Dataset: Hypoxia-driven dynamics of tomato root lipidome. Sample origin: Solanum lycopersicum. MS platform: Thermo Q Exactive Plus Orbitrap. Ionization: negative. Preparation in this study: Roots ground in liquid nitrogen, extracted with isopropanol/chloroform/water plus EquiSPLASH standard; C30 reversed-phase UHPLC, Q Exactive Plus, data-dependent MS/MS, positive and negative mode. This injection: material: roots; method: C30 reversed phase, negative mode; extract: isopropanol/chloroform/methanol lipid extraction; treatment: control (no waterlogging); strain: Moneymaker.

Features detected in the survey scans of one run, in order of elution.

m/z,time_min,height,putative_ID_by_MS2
117.935,7.64,1.4e6,
116.920,7.69,2.8e6,
100.932,7.77,5.7e6,
231.931,7.88,8.0e5,
149.936,8.12,1.1e6,
117.935,8.20,1.5e6,
100.932,8.22,6.7e6,
113.925,8.22,1.4e6,
117.927,8.25,1.7e6,
142.928,8.25,8.7e5,
117.918,8.25,7.9e5,
212.910,8.38,2.9e6,
113.925,8.43,1.1e6,
117.935,8.49,1.4e6,
530.406,8.59,2.2e6,
644.384,8.59,9.9e5,
598.394,8.59,8.0e5,
117.935,8.65,1.3e6,
117.918,8.65,7.4e5,
669.459,8.67,7.1e5,
100.932,8.89,6.3e6,
200.858,8.94,2.0e6,
113.925,8.94,1.3e6,
134.894,8.97,1.0e6,
158.974,8.99,2.6e7,
156.980,8.99,1.3e6,
117.918,8.99,7.7e5,
134.893,9.02,9.0e5,
117.935,9.10,1.4e6,
117.935,9.20,1.4e6,
536.372,9.42,1.6e6,
736.493,9.42,9.5e5,C41H72NO8P [M-H]-
409.311,9.50,4.6e6,
116.920,9.50,2.5e6,
199.850,9.52,9.5e5,
134.894,9.52,7.6e5,
303.899,9.52,6.8e5,
117.918,9.68,8.0e5,
132.922,9.73,8.6e6,
100.932,9.73,6.7e6,
117.927,9.73,1.7e6,
116.927,9.76,1.5e7,
117.935,9.76,1.6e6,
113.925,9.76,1.4e6,
101.932,9.76,9.5e5,
114.933,9.81,8.0e5,
117.918,9.89,8.2e5,
142.928,9.89,7.6e5,
116.920,9.92,3.0e6,
791.496,9.97,1.4e6,
822.530,10.24,6.2e6,PC 36:6; C44H76NO8P [M+HCOO]-
558.438,10.26,3.6e6,
626.425,10.26,1.7e6,
672.416,10.29,1.5e6,
855.503,10.31,1.6e6,PI 36:5; C45H77O13P [M-H]-
981.580,10.33,3.9e6,
116.920,10.36,2.3e6,
738.509,10.39,2.5e6,
113.925,10.41,1.0e6,
258.901,10.44,3.3e6,
134.893,10.44,9.1e5,
259.901,10.44,7.6e5,
550.388,10.44,7.4e5,
114.933,10.52,6.7e5,
117.935,10.55,1.4e6,
100.932,10.57,6.1e6,
113.925,10.57,1.2e6,
734.477,10.63,6.6e6,PE 36:6; C41H70NO8P [M-H]-
355.322,10.63,9.2e5,
117.918,10.63,6.9e5,
134.893,10.68,6.8e5,
116.920,10.71,2.7e6,
118.923,10.76,1.2e6,
199.850,10.76,7.6e5,
200.858,10.79,1.7e6,
764.488,10.79,1.4e6,
117.918,10.79,7.1e5,
116.920,10.92,2.8e6,
212.910,10.92,2.7e6,
142.928,10.92,6.9e5,
798.530,10.92,6.5e5,
117.935,10.97,1.5e6,
117.935,11.05,1.6e6,
134.893,11.05,7.8e5,
114.933,11.05,7.3e5,
132.922,11.11,8.0e6,
100.932,11.11,6.1e6,
117.927,11.11,1.6e6,
113.925,11.11,1.3e6,
142.928,11.11,7.1e5,
117.918,11.13,7.3e5,
786.530,11.34,9.2e5,
824.545,11.38,1.9e7,PC 36:5; C44H78NO8P [M+HCOO]-
831.503,11.41,6.6e6,
857.519,11.41,1.4e6,
819.528,11.46,5.8e6,
100.932,11.46,2.3e6,
983.595,11.50,7.8e5,
808.514,11.55,2.0e6,
693.450,11.55,1.6e6,PA 36:5; C39H67O8P [M-H]-
100.932,11.58,4.9e6,
258.901,11.58,1.5e6,
564.404,11.58,1.3e6,
149.936,11.58,1.0e6,
113.925,11.58,1.0e6,
756.483,11.58,9.3e5,
200.858,11.58,7.9e5,
116.920,11.60,2.3e6,
212.910,11.60,1.4e6,
736.493,11.85,1.8e7,PE 36:5; C41H72NO8P [M-H]-
743.487,11.90,2.7e6,PG 34:3; C40H73O10P [M-H]-
766.503,11.93,1.6e6,
339.233,11.93,1.1e6,
132.922,12.01,7.2e6,
100.932,12.01,5.8e6,
156.980,12.01,1.6e6,
113.925,12.01,1.1e6,
159.978,12.01,9.2e5,
160.973,12.01,8.5e5,
134.893,12.01,6.8e5,
838.561,12.06,6.5e5,PC 37:5; C45H80NO8P [M+HCOO]-
845.519,12.09,2.9e6,PI 35:3; C44H79O13P [M-H]-
116.920,12.09,2.4e6,
758.543,12.11,1.8e7,C41H76NO11-
158.974,12.14,3.0e7,
872.520,12.14,4.0e6,
159.975,12.14,3.4e6,
586.469,12.14,1.4e6,
712.535,12.14,1.1e6,
826.530,12.14,8.4e5,
100.932,12.17,6.3e6,
700.447,12.17,9.6e5,
117.918,12.17,7.5e5,
114.933,12.17,7.2e5,
115.919,12.19,2.4e7,
116.920,12.19,2.8e6,
132.922,12.22,7.6e6,
117.935,12.22,1.5e6,
117.927,12.25,1.6e6,
113.925,12.25,1.2e6,
101.932,12.25,7.9e5,
134.893,12.27,6.9e5,
142.928,12.30,7.1e5,
258.901,12.33,2.7e6,
212.910,12.33,2.4e6,
200.858,12.33,1.5e6,
144.922,12.35,1.4e7,
116.927,12.35,1.4e7,
132.922,12.35,7.6e6,
145.923,12.35,1.6e6,
113.925,12.35,1.3e6,
118.923,12.35,1.0e6,
686.477,12.38,9.8e5,
114.933,12.38,7.4e5,
116.920,12.46,1.0e6,
788.545,12.60,1.6e6,PC 33:2; C41H78NO8P [M+HCOO]-
757.503,12.60,9.0e5,PG 35:3; C41H75O10P [M-H]-
116.920,12.61,8.6e5,
833.519,12.64,1.0e7,PI 34:2; C43H79O13P [M-H]-
826.561,12.66,2.1e7,
800.545,12.66,6.0e6,PC 34:3; C42H78NO8P [M+HCOO]-
821.543,12.74,1.5e6,
810.530,12.77,2.7e6,C44H77NO10P-
959.595,12.77,8.1e5,
784.514,12.79,9.6e5,
669.451,12.82,7.1e5,PA 34:3; C37H67O8P [M-H]-
100.932,12.85,3.2e6,
695.466,12.85,1.6e6,PA 36:4; C39H69O8P [M-H]-
758.498,12.85,1.5e6,PS 34:2; C40H74NO10P [M-H]-
772.559,12.87,3.6e6,C42H78NO11-
886.536,12.87,9.7e5,
117.935,12.87,8.9e5,
116.920,12.93,1.7e6,
383.353,12.95,1.5e6,
212.910,12.95,6.5e5,
258.901,12.98,9.0e5,
134.893,13.01,9.1e5,
951.235,13.01,7.1e5,
745.503,13.17,6.1e6,PG 34:2; C40H75O10P [M-H]-
700.493,13.17,1.3e6,PE 33:2; C38H72NO8P [M-H]-
738.508,13.19,2.3e7,PE 36:4; C41H74NO8P [M-H]-
712.493,13.21,8.8e6,PE 34:3; C39H72NO8P [M-H]-
742.503,13.21,1.7e6,
117.935,13.23,8.7e5,
132.922,13.26,3.9e6,
782.638,13.26,1.3e6,
149.936,13.26,7.5e5,
753.542,13.29,1.3e6,
847.534,13.37,6.3e6,PI 35:2; C44H81O13P [M-H]-
840.576,13.37,2.0e6,
814.561,13.42,4.7e6,PC 35:3; C43H80NO8P [M+HCOO]-
116.920,13.42,1.2e6,
700.493,13.47,1.7e6,PE 33:2; C38H72NO8P [M-H]-
113.925,13.55,9.2e5,
149.936,13.58,8.7e5,
740.547,13.60,4.3e6,
156.980,13.60,1.2e6,
112.984,13.63,2.6e7,
100.932,13.63,5.2e6,
772.514,13.63,7.5e5,PS 35:2; C41H76NO10P [M-H]-
158.974,13.66,2.2e7,
115.919,13.68,2.2e7,
144.922,13.68,1.1e7,
132.922,13.68,6.8e6,
116.920,13.68,2.6e6,
200.858,13.68,1.1e6,
113.925,13.68,1.1e6,
116.927,13.71,1.2e7,
159.975,13.71,2.6e6,
258.901,13.71,1.9e6,
212.910,13.71,1.7e6,
117.935,13.71,1.5e6,
117.927,13.71,1.4e6,
145.923,13.71,1.3e6,
133.922,13.74,7.7e5,
160.973,13.74,7.2e5,
101.932,13.74,6.6e5,
759.519,13.79,2.1e6,PG 35:2; C41H77O10P [M-H]-
116.920,13.79,2.0e6,
752.524,13.79,8.0e5,PE 37:4; C42H76NO8P [M-H]-
726.509,13.84,1.7e6,PE 35:3; C40H74NO8P [M-H]-
802.561,14.01,2.1e7,
132.922,14.05,1.7e6,
786.530,14.11,3.2e6,
100.932,14.11,1.7e6,
961.611,14.11,1.6e6,
823.558,14.11,1.3e6,
828.577,14.22,4.6e6,
575.539,14.25,1.7e7,
643.526,14.25,2.8e6,
671.466,14.25,1.7e6,
574.533,14.25,9.9e5,
689.516,14.27,2.2e6,
116.920,14.30,1.4e6,
117.935,14.33,9.5e5,
132.922,14.35,4.7e6,
100.932,14.35,3.8e6,
116.920,14.35,1.8e6,
721.503,14.35,1.1e6,PG 32:0; C38H75O10P [M-H]-
156.980,14.35,9.0e5,
113.925,14.35,7.2e5,
797.605,14.38,1.4e6,
212.910,14.38,1.0e6,
258.901,14.38,7.0e5,
117.935,14.41,8.8e5,
116.920,14.55,1.0e6,
132.922,14.57,2.9e6,
714.508,14.61,3.3e7,PE 34:2; C39H74NO8P [M-H]-
740.524,14.72,1.6e6,PE 36:3; C41H76NO8P [M-H]-
816.577,14.79,9.4e6,PC 35:2; C43H82NO8P [M+HCOO]-
828.577,14.91,6.7e5,
842.592,14.99,1.9e6,
116.920,15.02,1.4e6,
709.552,15.04,3.0e6,
117.935,15.07,1.1e6,
113.925,15.07,7.6e5,
116.920,15.15,2.1e6,
132.922,15.17,6.2e6,
100.932,15.17,4.7e6,
258.901,15.17,1.4e6,
117.935,15.17,1.3e6,
113.925,15.17,1.0e6,
200.858,15.17,8.1e5,
735.519,15.23,1.1e6,PG 33:0; C39H77O10P [M-H]-
728.524,15.36,1.4e7,PE 35:2; C40H76NO8P [M-H]-
117.935,15.44,1.0e6,
740.524,15.47,9.1e5,PE 36:3; C41H76NO8P [M-H]-
116.920,15.52,2.1e6,
799.558,15.57,1.4e6,
804.577,15.66,3.5e6,
117.935,15.84,1.4e6,
113.925,15.84,9.5e5,
830.592,15.90,1.3e6,PC 36:2; C44H84NO8P [M+HCOO]-
101.932,15.90,7.2e5,
100.932,15.97,5.6e6,
113.925,16.00,1.2e6,
116.920,16.03,2.4e6,
132.922,16.06,7.2e6,
117.927,16.06,1.6e6,
258.901,16.08,2.5e6,
200.858,16.08,1.5e6,
142.928,16.08,6.7e5,
100.932,16.11,6.1e6,
212.910,16.11,2.9e6,
116.920,16.11,2.8e6,
117.935,16.11,1.7e6,
118.923,16.11,1.1e6,
117.918,16.11,7.2e5,
134.893,16.11,6.7e5,
716.524,16.24,1.0e6,PE 34:1; C39H76NO8P [M-H]-
830.592,16.30,4.0e6,PC 36:2; C44H84NO8P [M+HCOO]-
116.920,16.32,1.1e6,
818.592,16.45,1.8e6,
134.893,16.58,1.1e6,
258.901,16.61,3.6e6,
200.858,16.61,1.9e6,
259.901,16.61,7.8e5,
117.935,16.64,1.4e6,
117.935,16.72,1.5e6,
113.925,16.72,1.1e6,
134.893,16.72,9.3e5,
100.932,16.74,5.7e6,
742.540,16.90,4.8e6,
100.932,17.01,5.5e6,
116.920,17.01,2.8e6,
117.918,17.01,7.4e5,
113.925,17.04,1.3e6,
730.540,17.04,6.6e5,PE 35:1; C40H78NO8P [M-H]-
100.932,17.12,5.6e6,
117.918,17.14,6.6e5,
814.561,17.36,1.3e6,C44H82NO10P [M-H]-
132.922,17.38,7.8e6,
117.927,17.38,1.7e6,
101.932,17.44,8.4e5,
100.932,17.46,6.2e6,
113.925,17.46,1.3e6,
116.920,17.49,2.6e6,
212.910,17.65,3.6e6,
134.893,17.65,8.0e5,
144.922,17.67,1.4e7,
118.923,17.67,1.3e6,
113.925,17.67,1.1e6,
100.932,17.78,6.1e6,
117.935,17.78,1.4e6,
117.918,17.78,6.8e5,
768.556,17.81,8.4e5,PE 38:3; C43H80NO8P [M-H]-
113.925,17.86,1.2e6,
134.893,17.86,8.1e5,
142.928,17.86,7.4e5,
117.927,17.89,1.8e6,
117.918,17.89,7.0e5,
117.935,17.91,1.7e6,
145.923,17.91,1.6e6,
117.935,17.99,1.5e6,
832.608,17.99,6.6e5,
100.932,18.07,5.8e6,
116.920,18.07,2.8e6,
117.935,18.07,1.7e6,
113.925,18.07,1.2e6,
159.975,18.15,2.8e6,
160.973,18.15,7.1e5,
158.974,18.18,2.4e7,
258.901,18.18,3.5e6,
200.858,18.18,2.0e6,
156.980,18.18,1.3e6,
259.901,18.18,7.5e5,
134.893,18.21,1.8e6,
149.936,18.21,9.3e5,
860.648,18.29,9.3e5,C47H90NO12-
840.577,18.31,8.2e5,C46H84NO10P [M-H]-
932.676,18.37,9.2e5,
132.922,18.47,7.5e6,
100.932,18.47,6.4e6,
117.935,18.50,1.7e6,
142.928,18.55,7.1e5,
828.577,18.55,6.5e5,PS 39:2; C45H84NO10P [M-H]-
858.624,18.66,9.0e5,PC 38:2; C46H88NO8P [M+HCOO]-
117.935,18.76,1.4e6,
113.925,18.82,1.1e6,
134.894,18.90,8.4e5,
100.932,18.95,5.7e6,
134.893,19.03,1.2e6,
842.637,19.14,6.7e5,C47H88NO11-
132.922,19.27,6.4e6,
770.571,19.27,3.5e6,
100.932,19.38,6.1e6,
101.932,19.38,7.9e5,
132.922,19.40,7.5e6,
116.920,19.40,2.6e6,
117.935,19.40,1.7e6,
113.925,19.40,1.3e6,
134.893,19.40,9.3e5,
149.936,19.40,9.2e5,
117.918,19.40,7.2e5,
100.932,19.48,6.0e6,
145.923,19.48,1.6e6,
118.923,19.48,1.3e6,
133.922,19.48,9.2e5,
114.933,19.51,8.2e5,
842.592,19.69,2.3e6,C46H86NO10P [M-H]-
134.894,19.96,7.8e5,
100.932,19.99,5.6e6,
113.925,19.99,1.2e6,
117.918,20.07,6.5e5,
117.935,20.09,1.7e6,
134.893,20.09,8.6e5,
113.988,20.09,7.3e5,
796.587,20.17,1.6e6,PE 40:3; C45H84NO8P [M-H]-
117.918,20.25,6.9e5,
100.932,20.28,6.1e6,
113.925,20.33,1.2e6,
784.587,20.44,1.7e6,PE 39:2; C44H84NO8P [M-H]-
116.920,20.49,2.3e6,
117.918,20.49,6.6e5,
682.600,20.52,1.9e6,
750.587,20.55,1.3e6,
113.925,20.55,1.2e6,
796.577,20.55,1.1e6,
117.927,20.57,1.8e6,
888.679,20.57,1.3e6,C49H94NO12-
